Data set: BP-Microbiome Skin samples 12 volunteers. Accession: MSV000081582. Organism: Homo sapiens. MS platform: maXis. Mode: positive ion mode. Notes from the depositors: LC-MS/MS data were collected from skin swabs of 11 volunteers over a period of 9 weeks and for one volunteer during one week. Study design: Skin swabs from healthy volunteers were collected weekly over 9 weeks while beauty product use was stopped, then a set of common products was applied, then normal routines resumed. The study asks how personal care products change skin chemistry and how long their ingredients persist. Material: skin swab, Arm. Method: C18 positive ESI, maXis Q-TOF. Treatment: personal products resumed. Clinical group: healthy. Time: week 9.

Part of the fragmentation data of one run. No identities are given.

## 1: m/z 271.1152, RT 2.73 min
95.088; 27 | 109.108; 25 | 151.073; 27 | 193.139; 26 | 229.280; 26 | 247.028; 26 | 249.062; 27 | 255.032; 25 | 266.029; 43 | 271.115; 100

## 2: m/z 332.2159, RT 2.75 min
149.059; 98 | 173.127; 96 | 201.124; 100 | 219.142; 41 | 227.100; 40 | 229.126; 42 | 230.072; 43 | 297.175; 43 | 313.224; 41 | 332.217; 59

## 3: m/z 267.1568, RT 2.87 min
139.143; 41 | 159.081; 29 | 191.101; 33 | 205.127; 27 | 207.051; 31 | 210.177; 30 | 225.873; 25 | 231.207; 37 | 251.184; 27 | 267.154; 100

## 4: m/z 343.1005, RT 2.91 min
86.096; 24 | 98.953; 24 | 157.081; 23 | 163.073; 50 | 181.050; 100 | 182.055; 31 | 185.164; 34 | 265.073; 22 | 311.069; 25 | 326.227; 25

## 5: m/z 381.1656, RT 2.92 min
101.068; 46 | 117.945; 46 | 163.143; 54 | 181.048; 61 | 182.090; 51 | 207.062; 47 | 348.705; 56 | 364.148; 46 | 379.221; 54 | 381.166; 100

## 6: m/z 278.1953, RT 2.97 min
90.979; 47 | 125.096; 50 | 131.084; 49 | 159.104; 51 | 171.099; 77 | 227.130; 74 | 232.039; 42 | 243.161; 100 | 245.140; 88 | 261.184; 48

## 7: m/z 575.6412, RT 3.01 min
159.117; 71 | 221.106; 64 | 255.084; 79 | 361.256; 66 | 365.181; 64 | 435.072; 74 | 507.607; 80 | 542.323; 68 | 563.304; 73 | 575.642; 100

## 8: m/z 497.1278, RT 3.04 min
125.053; 30 | 129.003; 24 | 129.100; 28 | 143.118; 35 | 181.051; 100 | 186.123; 29 | 245.078; 25 | 297.141; 27 | 494.489; 28 | 495.275; 23

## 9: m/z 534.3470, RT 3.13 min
89.061; 53 | 103.078; 43 | 118.088; 42 | 133.086; 44 | 172.060; 42 | 211.100; 100 | 369.127; 42 | 517.326; 87 | 532.274; 42 | 534.342; 65

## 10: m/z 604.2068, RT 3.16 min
102.054; 27 | 137.064; 18 | 173.063; 19 | 181.118; 18 | 191.067; 18 | 219.113; 19 | 255.065; 20 | 442.163; 28 | 598.555; 24 | 604.211; 100

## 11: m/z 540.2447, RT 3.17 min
137.058; 35 | 163.075; 79 | 177.090; 100 | 181.042; 39 | 201.087; 29 | 221.119; 98 | 287.132; 32 | 331.149; 46 | 379.116; 31 | 510.734; 31

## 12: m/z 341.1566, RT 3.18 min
81.869; 25 | 87.057; 27 | 155.110; 29 | 163.071; 28 | 163.092; 30 | 224.102; 26 | 282.167; 25 | 311.055; 32 | 323.174; 26 | 341.158; 100

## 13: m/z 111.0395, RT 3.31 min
79.016; 45 | 87.005; 100 | 92.113; 24 | 97.009; 43 | 97.026; 43 | 100.047; 33

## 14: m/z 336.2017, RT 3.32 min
127.087; 72 | 140.071; 73 | 162.026; 79 | 162.135; 70 | 173.086; 83 | 191.106; 71 | 227.126; 100 | 243.119; 76 | 296.203; 90 | 303.167; 73

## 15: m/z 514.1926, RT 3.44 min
151.039; 79 | 153.055; 57 | 154.059; 100 | 169.044; 76 | 184.076; 59 | 185.079; 58 | 225.103; 51 | 310.231; 54 | 313.092; 60 | 511.279; 56

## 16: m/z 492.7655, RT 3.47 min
132.104; 92 | 159.111; 62 | 177.114; 61 | 279.089; 80 | 279.144; 89 | 292.189; 78 | 297.142; 100 | 315.153; 76 | 400.123; 68 | 480.222; 81

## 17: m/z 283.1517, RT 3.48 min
151.115; 79 | 187.111; 99 | 208.173; 80 | 214.095; 80 | 223.052; 73 | 223.139; 84 | 223.213; 73 | 265.138; 89 | 274.121; 100 | 281.170; 73

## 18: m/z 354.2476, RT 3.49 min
101.072; 46 | 103.075; 60 | 111.079; 51 | 133.088; 52 | 163.098; 47 | 216.946; 53 | 284.137; 53 | 338.222; 50 | 352.226; 89 | 354.248; 100

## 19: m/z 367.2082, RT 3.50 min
125.100; 46 | 139.080; 60 | 193.161; 50 | 207.056; 100 | 220.123; 51 | 221.973; 46 | 251.124; 80 | 347.155; 51 | 349.210; 46 | 364.421; 52

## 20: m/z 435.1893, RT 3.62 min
107.048; 29 | 121.037; 32 | 163.118; 31 | 211.164; 25 | 227.124; 25 | 243.122; 26 | 251.131; 25 | 403.227; 24 | 417.176; 50 | 435.192; 100

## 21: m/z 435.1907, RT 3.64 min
111.079; 68 | 179.961; 69 | 195.008; 72 | 208.079; 82 | 344.209; 73 | 399.149; 100 | 399.304; 86 | 403.235; 74 | 420.244; 67 | 433.256; 67

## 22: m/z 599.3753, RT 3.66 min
89.059; 95 | 133.086; 66 | 162.071; 62 | 295.696; 61 | 333.168; 72 | 582.349; 67 | 590.853; 100 | 593.842; 67 | 595.015; 78 | 597.346; 61

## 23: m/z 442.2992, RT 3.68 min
127.073; 16 | 139.070; 14 | 147.100; 16 | 181.048; 15 | 283.170; 14 | 292.196; 16 | 299.348; 15 | 302.085; 19 | 305.144; 17 | 442.303; 100

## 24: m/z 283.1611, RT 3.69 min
99.046; 30 | 107.048; 100 | 109.064; 29 | 133.067; 40 | 139.113; 29 | 147.078; 53 | 174.100; 30 | 189.123; 41 | 203.162; 31 | 247.083; 28

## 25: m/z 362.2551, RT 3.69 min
99.048; 73 | 109.062; 62 | 139.075; 63 | 163.076; 93 | 164.077; 68 | 199.071; 63 | 238.187; 62 | 251.219; 73 | 301.184; 100 | 316.156; 67

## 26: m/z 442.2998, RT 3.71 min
83.050; 55 | 103.077; 78 | 103.101; 47 | 123.080; 42 | 133.085; 43 | 162.097; 42 | 175.117; 53 | 225.115; 52 | 405.181; 45 | 442.297; 100

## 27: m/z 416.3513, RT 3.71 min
131.055; 22 | 167.064; 29 | 171.099; 20 | 173.060; 29 | 202.061; 18 | 221.148; 23 | 283.153; 20 | 336.242; 21 | 398.324; 19 | 416.353; 100

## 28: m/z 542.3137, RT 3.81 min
91.055; 59 | 160.083; 56 | 169.046; 52 | 188.100; 55 | 189.036; 68 | 221.059; 55 | 271.137; 55 | 313.204; 55 | 423.245; 100 | 507.503; 54

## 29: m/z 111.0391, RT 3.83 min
74.975; 85 | 79.022; 68 | 87.003; 82 | 96.009; 85 | 99.010; 86 | 100.031; 100

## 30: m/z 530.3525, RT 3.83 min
103.076; 41 | 125.095; 41 | 161.113; 41 | 211.092; 37 | 275.165; 40 | 323.204; 41 | 473.297; 49 | 513.304; 42 | 519.015; 42 | 530.352; 100
